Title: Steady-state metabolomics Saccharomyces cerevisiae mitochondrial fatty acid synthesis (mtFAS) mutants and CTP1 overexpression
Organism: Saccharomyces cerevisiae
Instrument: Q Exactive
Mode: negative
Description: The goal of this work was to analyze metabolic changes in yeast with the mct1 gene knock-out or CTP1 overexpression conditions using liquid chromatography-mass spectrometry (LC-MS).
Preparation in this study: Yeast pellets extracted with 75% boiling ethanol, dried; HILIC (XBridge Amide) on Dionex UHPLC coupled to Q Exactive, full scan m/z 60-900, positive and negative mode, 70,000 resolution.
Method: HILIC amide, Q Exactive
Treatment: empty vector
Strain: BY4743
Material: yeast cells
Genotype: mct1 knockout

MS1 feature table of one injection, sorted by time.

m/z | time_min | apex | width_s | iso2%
134.047 | 12.79 | 8.4e6 | 2 | -
168.991 | 12.79 | 3.8e6 | 6 | -
557.008 | 12.79 | 2.4e6 | 4 | 16
476.959 | 12.79 | 1.4e6 | 5 | -
541.034 | 12.79 | 4.3e6 | 4 | -
356.990 | 12.80 | 3.1e6 | 7 | -
230.530 | 12.80 | 1.5e6 | 5 | -
134.047 | 12.80 | 8.2e6 | 8 | -
201.026 | 12.80 | 1.8e6 | 47 | -
535.084 | 12.81 | 2.2e6 | 6 | -
168.999 | 12.82 | 4.9e6 | 8 | 16
462.067 | 12.82 | 1.9e6 | 5 | -
239.017 | 12.83 | 3.2e6 | 11 | -
275.017 | 12.84 | 3.9e6 | 8 | -
113.025 | 12.84 | 2.9e6 | 16 | -
551.192 | 12.85 | 1.9e6 | 6 | -
503.162 | 12.87 | 2.3e6 | 6 | -
643.117 | 12.87 | 1.4e6 | 4 | -
204.991 | 12.88 | 2.1e6 | 16 | -
368.059 | 12.88 | 4.9e6 | 6 | -
620.020 | 12.88 | 4.2e6 | 6 | -
587.133 | 12.89 | 4.7e6 | 10 | -
742.068 | 12.89 | 3.8e6 | 6 | -
554.123 | 12.89 | 1.1e7 | 6 | -
649.101 | 12.89 | 5.5e6 | 5 | -
633.127 | 12.89 | 4.1e6 | 4 | -
306.076 | 12.91 | 5.6e6 | 6 | 6
447.063 | 12.91 | 2.9e6 | 6 | -
274.141 | 12.91 | 1.5e6 | 6 | -
350.103 | 12.91 | 1.4e6 | 5 | -
773.198 | 12.91 | 3.7e6 | 5 | 15
254.078 | 12.91 | 2.6e6 | 6 | -
191.013 | 12.91 | 1.9e6 | 9 | -
272.089 | 12.91 | 9.6e6 | 5 | -
304.061 | 12.91 | 8.9e6 | 6 | -
338.048 | 12.92 | 4.5e6 | 6 | -
463.037 | 12.92 | 4.0e6 | 6 | 17
306.067 | 12.92 | 2.9e6 | 5 | -
341.079 | 12.92 | 2.9e6 | 5 | -
386.095 | 12.92 | 2.8e6 | 5 | -
